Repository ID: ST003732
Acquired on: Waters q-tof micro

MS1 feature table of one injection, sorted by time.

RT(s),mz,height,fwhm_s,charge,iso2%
151,485.438,2.1e3,3,1,-
154,775.566,2.0e3,4,-,-
155,774.563,4.5e3,4,-,-
157,144.983,1.4e3,5,-,-
157,822.479,5.0e3,3,1,-
159,749.551,2.1e3,3,-,-
160,774.584,1.3e3,4,-,-
161,736.548,3.7e3,3,1,12
162,312.327,2.0e3,2,1,-
162,304.306,1.4e3,4,1,-
162,751.567,1.4e3,4,1,-
162,268.265,1.7e3,2,-,-
162,775.569,1.6e3,1,-,-
162,718.537,1.5e3,2,-,-
162,226.217,1.3e3,2,-,-
162,322.319,5.3e3,3,-,-
162,212.201,1.4e3,2,-,-
163,303.305,5.0e3,3,-,-
163,734.532,1.8e3,1,1,-
163,774.566,2.8e3,2,-,-
163,240.232,1.5e3,4,-,-
164,800.576,1.4e3,3,1,-
164,762.563,4.1e3,3,1,16
168,746.532,1.3e3,11,1,-
168,777.577,1.4e3,7,-,-
169,776.577,3.7e3,6,-,-
169,748.549,8.9e3,7,1,-
169,339.347,1.7e3,2,-,-
170,798.565,1.6e3,4,-,-
170,750.563,6.0e3,3,1,-
171,647.503,2.3e3,3,-,-
171,802.594,1.5e3,6,1,-
171,646.478,1.5e3,2,-,-
172,774.565,2.8e3,6,-,-
172,723.531,1.5e3,3,1,-
173,722.533,3.0e3,2,-,-
174,776.580,2.1e3,3,-,-
175,1011.598,1.5e3,3,1,-
175,800.585,1.5e3,2,1,-
175,672.468,1.6e3,2,-,-
175,776.575,1.8e3,2,-,-
176,673.528,4.1e3,3,-,-
176,736.587,2.3e3,2,1,-
176,746.524,1.7e3,1,-,-
176,622.475,1.4e3,3,1,-
178,698.472,1.4e3,4,-,-
179,772.546,4.9e3,3,1,-
179,752.520,2.6e3,4,1,-
179,788.522,1.8e3,1,1,-
179,852.554,4.1e3,3,1,-
179,566.454,2.1e3,3,-,-
179,475.296,1.4e3,2,-,-
180,517.347,1.3e3,3,-,-
180,726.523,2.1e3,2,-,-
180,700.489,1.3e3,6,1,-
181,726.505,3.4e3,6,-,-
182,547.478,1.4e3,3,-,-
182,800.577,2.1e3,4,-,-
182,814.539,1.9e3,2,1,-
182,597.488,1.8e3,2,1,-
183,798.562,5.6e3,3,1,-
183,703.509,5.0e3,3,1,-
183,736.552,1.8e3,2,1,-
183,702.507,1.1e4,7,-,-
183,727.507,1.6e3,5,1,20
184,774.563,6.6e3,4,1,-
185,750.562,7.4e3,3,1,-
185,800.584,2.0e3,3,-,-
186,772.551,1.7e3,2,1,-
186,752.522,3.3e3,2,-,-
186,736.523,2.2e3,3,-,-
186,452.520,1.6e3,2,1,-
186,736.538,1.4e3,3,-,-
186,800.573,1.8e3,5,1,-
187,1159.683,2.3e3,2,1,48
187,736.580,2.1e3,3,-,-
188,762.580,1.7e3,2,-,-
189,802.590,1.6e3,5,1,-
189,750.560,2.4e3,2,-,-
189,752.523,7.4e3,3,1,-
189,734.557,1.9e3,2,-,-
189,573.487,1.6e3,5,-,-
190,734.536,1.9e3,3,-,-
190,828.556,8.1e3,4,1,-
190,883.531,1.9e3,8,1,-
190,597.490,1.4e3,2,-,-
191,624.508,1.9e3,6,1,-
191,800.507,1.4e3,1,-,-
192,661.527,3.5e3,3,1,-
192,855.573,2.0e3,2,-,-
192,780.544,3.9e3,5,-,-
192,623.502,3.6e3,9,1,-
192,721.584,1.3e3,2,1,-
192,724.547,4.6e3,3,1,-
192,800.522,2.1e3,2,1,-
192,746.530,1.7e3,3,1,-
193,900.557,2.3e3,3,1,-
193,665.493,1.5e3,3,-,-
193,664.491,4.6e3,3,-,-
193,708.552,2.0e3,2,1,-
194,802.537,3.4e3,3,-,-
194,429.373,8.5e3,3,-,-
194,485.339,1.4e3,3,1,-
194,469.365,5.2e3,2,1,-
194,430.378,4.8e3,3,1,-
195,750.518,1.4e3,3,-,-
195,793.585,1.9e3,2,-,-
196,658.478,2.6e3,2,-,-
196,688.541,1.5e3,3,-,-
196,690.506,3.9e3,4,1,20
196,687.543,3.3e3,4,1,-
196,599.504,1.4e3,4,-,-
197,719.568,2.4e3,4,1,22
197,732.549,1.8e3,2,-,-
197,700.491,6.5e3,4,1,-
197,800.575,2.4e3,2,-,-
197,818.591,3.0e3,3,-,-
197,801.648,1.7e3,3,1,-
197,734.531,1.6e3,3,1,-
198,828.544,1.5e3,1,-,-
199,662.511,7.4e3,3,1,-
199,712.527,4.9e3,3,1,18
199,608.464,1.4e3,2,-,-
199,738.537,1.5e3,2,-,-
199,611.504,1.4e3,4,1,-
200,717.518,1.4e3,2,-,-
200,788.528,1.5e3,1,-,-
201,726.506,3.0e3,3,1,-
201,836.526,1.6e3,3,1,-
201,805.624,1.5e3,1,1,-
201,706.539,1.5e3,2,-,-
201,104.107,1.5e3,2,-,-
201,836.512,1.5e3,3,-,-
201,366.373,4.0e3,3,-,-
201,496.341,2.7e3,3,1,-
202,772.546,6.1e3,3,1,-
202,748.548,3.3e3,3,1,-
202,788.521,2.9e3,3,-,-
202,773.565,2.3e3,1,-,-
203,340.358,2.5e3,2,1,-
203,773.538,2.2e3,3,-,-
203,623.498,1.6e3,1,-,-
204,776.518,5.8e3,4,-,-
204,816.503,3.9e3,2,-,-
204,724.492,2.3e3,4,-,-
204,798.565,2.0e3,2,-,-
204,746.536,1.5e3,3,1,-
204,876.552,1.1e4,3,1,17
204,717.549,7.3e3,3,1,9
204,800.521,6.9e3,2,1,-
204,892.526,5.2e3,3,1,-
204,801.649,3.0e3,3,-,-
204,816.494,3.0e3,2,1,-
204,792.494,3.1e3,4,1,-
204,883.535,1.3e3,1,1,41
204,339.289,2.7e3,3,-,-
204,599.499,1.5e3,4,-,-
204,338.342,3.0e3,36,-,-
204,599.506,1.7e3,7,-,-
205,623.504,3.2e3,2,1,-
205,625.515,1.5e3,4,-,-
205,479.370,1.4e3,3,1,-
205,774.543,1.4e3,5,-,-
205,700.531,1.3e3,1,-,-
205,777.521,2.9e3,4,-,-
205,918.544,2.2e3,4,1,-
205,663.519,1.7e3,3,-,-
205,902.567,5.2e3,3,1,22
205,798.560,2.8e3,5,1,-
205,716.522,6.4e3,6,1,-
205,675.533,1.6e3,2,-,-
205,521.361,1.4e3,5,-,-
206,737.579,1.3e3,3,-,-
206,802.527,2.9e3,3,-,-
206,703.506,2.5e3,2,-,-
206,895.525,2.1e3,4,1,-
206,824.576,1.7e3,4,1,-
206,792.484,1.6e3,5,-,-
206,649.519,6.0e3,3,1,-
206,909.547,3.0e3,4,-,-
206,862.613,3.0e3,3,-,-
206,688.529,2.5e3,4,-,-
206,863.603,1.9e3,2,-,-
206,700.520,1.7e3,2,-,-
206,766.478,2.8e3,3,1,-
206,926.574,2.4e3,3,-,-
206,700.574,2.3e3,3,1,-
206,758.563,1.6e3,3,1,-
206,842.511,1.1e4,4,1,27
206,1153.723,8.7e3,3,1,25
206,894.524,3.4e3,5,-,-
206,736.586,2.7e3,3,1,-
206,700.564,2.2e3,2,-,-
206,274.092,1.8e3,4,-,-
206,1175.712,1.6e3,1,-,-
207,750.506,8.3e3,3,1,-
207,505.383,1.6e3,3,1,-
207,708.553,2.7e3,3,-,-
207,910.551,2.1e3,3,-,-
207,722.570,2.7e3,4,1,-
209,766.539,3.2e3,6,1,11
209,762.560,3.0e3,4,-,-
209,703.514,1.9e3,3,-,-
210,700.482,1.8e3,1,-,-
210,773.547,1.7e3,3,-,-
210,722.526,1.3e3,2,-,-
210,792.553,6.8e3,3,1,14
210,788.520,1.8e3,3,-,-
210,766.521,3.5e3,2,-,-
210,772.547,3.2e3,2,-,-
210,690.511,2.0e3,3,-,-
210,819.519,1.4e3,2,-,-
211,765.514,4.2e3,2,-,-
211,102.128,2.7e3,5,-,-
211,516.422,1.5e3,2,1,-
211,762.567,1.4e3,2,-,-
211,803.537,2.1e3,3,-,-
211,868.527,3.1e3,1,1,45
211,760.542,1.5e3,3,1,-
211,738.535,1.4e3,1,-,-
212,834.509,2.2e3,3,-,-
212,718.465,2.5e3,2,-,-
212,818.499,1.6e3,3,-,-
212,750.501,2.2e3,4,-,-
212,717.547,1.8e3,3,-,-
212,736.491,1.6e3,2,1,-
212,834.590,1.4e3,2,-,-
213,768.478,4.7e3,3,1,14
213,736.561,1.9e3,3,1,-
213,717.469,5.2e3,3,-,-
213,920.541,2.3e3,3,1,-
213,827.532,1.5e3,1,-,-
213,828.542,1.7e3,5,1,-
213,778.525,1.6e3,2,-,-
213,868.529,7.4e3,3,1,26
213,765.523,2.2e3,1,-,-
213,833.581,5.2e3,5,-,-
213,776.581,3.5e3,4,-,-
213,734.565,2.2e3,4,1,-
213,842.570,1.5e3,1,1,-
214,794.494,3.7e3,2,1,-
214,736.582,1.4e3,2,1,-
214,838.541,4.3e3,3,1,21
214,738.503,1.6e3,2,-,-
214,776.523,8.6e3,5,1,-
214,742.537,1.0e4,5,1,14
214,764.510,2.7e3,2,-,-
214,792.495,2.6e3,5,-,-
214,714.525,1.4e3,2,-,-
214,858.519,1.3e3,1,-,-
215,742.479,1.0e4,4,1,19
215,792.547,4.5e3,4,-,-
215,809.518,3.6e3,4,-,-
215,881.514,4.1e3,3,-,-
215,791.529,2.0e3,3,-,-
215,792.482,1.3e3,3,-,-
215,739.515,9.0e3,3,1,21
215,788.525,1.4e3,2,-,-
215,810.519,2.4e3,3,-,-
215,778.593,1.3e3,4,-,-
215,882.521,2.4e3,3,-,-
215,683.548,1.7e3,2,-,-
215,313.274,1.5e3,2,-,-
216,650.511,7.2e3,3,-,-
216,550.492,5.7e3,4,1,-
216,269.225,1.5e3,2,-,-
216,878.566,5.7e3,3,1,-
216,778.547,1.9e3,2,1,-
216,768.553,5.4e3,4,1,-
216,834.522,2.2e3,3,-,-
216,826.539,1.4e3,2,-,-
216,928.592,4.6e3,4,1,51
216,888.550,3.6e3,3,1,-
216,750.529,1.6e3,1,-,-
217,857.510,2.2e3,4,1,-
217,581.303,2.0e3,4,-,-
217,838.596,1.8e3,3,-,-
217,812.527,1.8e3,3,-,-
217,339.290,3.5e3,4,-,-
217,714.548,1.4e3,2,-,-
217,819.513,2.9e3,4,-,-
217,923.501,2.1e3,3,1,-
217,840.592,1.7e3,2,1,-
217,911.563,5.6e3,4,1,22
218,764.552,3.2e3,3,1,-
218,653.535,1.5e3,2,-,-
218,803.540,1.1e4,8,-,-
218,880.585,8.5e3,3,1,-
218,730.815,7.7e3,2,-,-
218,790.600,1.4e3,2,-,-
218,730.974,3.3e3,2,-,-
218,730.784,2.5e3,2,-,-
218,840.582,1.4e3,3,-,-
219,385.346,3.2e3,3,-,-
219,790.563,2.7e3,2,-,-
219,734.557,6.8e3,7,-,-
219,523.473,3.4e3,3,1,-
219,750.506,2.3e3,3,-,-
219,735.570,1.8e3,4,-,-
219,1117.788,1.5e3,3,2,-
219,820.509,7.3e3,8,1,16
219,818.510,5.7e3,6,-,-
219,686.512,2.6e3,3,-,-
219,677.539,1.5e3,1,-,-
220,776.515,1.8e3,5,-,-
220,738.550,1.4e3,2,-,-
220,738.511,1.6e3,2,-,-
220,762.506,4.6e3,3,-,-
220,788.588,3.1e3,6,-,-
220,738.523,2.0e3,3,-,-
220,768.552,4.1e3,1,-,-
220,894.541,1.7e3,2,-,-
221,742.476,6.1e3,4,1,-
221,740.523,1.7e3,1,-,-
221,744.531,1.5e3,2,-,-
221,819.505,1.7e3,4,-,-
222,778.592,2.6e3,1,-,-
222,744.483,1.5e3,5,-,-
222,764.526,2.5e3,2,-,-
222,747.509,1.5e3,2,-,-
222,908.530,1.5e3,2,-,-
222,834.607,1.5e3,1,-,-
222,791.533,1.5e3,3,-,-
222,550.491,4.4e3,3,1,-
222,778.608,1.6e3,2,1,-
222,795.506,1.5e3,1,-,-
222,870.528,2.6e3,2,-,-
223,716.523,9.1e3,4,-,-
223,878.574,7.4e3,6,-,-
223,770.499,4.0e3,7,1,-
223,810.507,1.7e3,2,-,-
223,738.494,1.4e3,2,-,-
223,750.531,1.4e3,2,-,-
223,789.596,1.3e3,3,-,-
223,747.518,2.7e3,3,-,-
223,800.575,1.6e3,3,-,-
223,857.515,1.5e3,2,-,-
223,879.609,1.4e3,1,-,-
223,708.551,3.4e3,4,-,-
223,804.540,2.6e3,3,-,-
223,721.500,1.5e3,4,-,-
223,766.545,1.5e3,1,-,-
223,717.525,3.9e3,3,-,-
223,810.515,2.3e3,3,-,-
223,837.537,2.3e3,2,-,-
223,654.527,1.5e3,2,1,-
223,609.523,1.4e3,2,-,-
223,897.540,1.4e3,5,1,-
223,883.529,2.5e3,4,1,-
223,750.569,1.9e3,2,-,-
223,821.590,1.3e3,2,-,-
224,776.564,1.4e3,2,1,-
224,844.526,6.8e3,8,-,-
224,1168.800,1.6e3,3,-,-
224,879.576,4.2e3,6,-,-
224,652.538,3.9e3,3,-,-
224,712.494,3.4e3,3,-,-
224,762.520,1.6e3,1,-,-
224,896.544,3.0e3,4,-,-
224,662.477,2.6e3,3,1,-
224,864.614,1.6e3,5,1,-
224,743.541,4.6e3,7,1,-
224,750.557,1.6e3,3,1,-
225,765.551,4.7e3,2,-,-
225,840.551,3.8e3,3,1,25
225,741.555,1.8e3,3,-,-
225,837.524,1.7e3,1,-,-
225,740.567,2.6e3,1,1,-
225,816.531,1.4e3,1,-,-
226,689.558,5.9e3,2,1,-
226,837.539,1.7e3,2,-,-
226,756.815,1.5e3,2,-,-
226,821.527,1.4e3,2,-,-
226,699.543,4.7e3,3,1,-
226,810.535,2.4e3,4,1,-
226,883.538,2.0e3,1,-,-
226,814.621,1.6e3,2,-,-
226,715.510,1.4e3,2,-,-
226,873.553,1.5e3,2,-,-
226,848.542,1.4e3,1,-,-
226,790.569,9.7e3,4,1,-
226,734.564,3.6e3,3,1,-
226,736.582,1.7e3,2,-,-
226,766.536,3.2e3,3,1,-
226,613.519,3.0e3,3,1,-
226,741.539,2.5e3,3,-,-
226,770.550,2.2e3,1,1,-
226,908.536,1.5e3,2,1,-
226,812.549,1.3e3,2,1,-
227,740.525,5.5e3,5,1,-
227,814.609,2.4e3,4,-,-
227,871.525,2.1e3,1,1,-
227,835.530,2.1e3,5,-,-
227,846.526,6.4e3,7,1,-
227,766.553,3.0e3,3,-,-
227,792.573,2.1e3,7,-,-
227,896.528,1.6e3,2,-,-
227,765.520,3.4e3,1,-,-
227,680.543,2.0e3,2,-,-
227,818.511,7.9e3,2,-,-
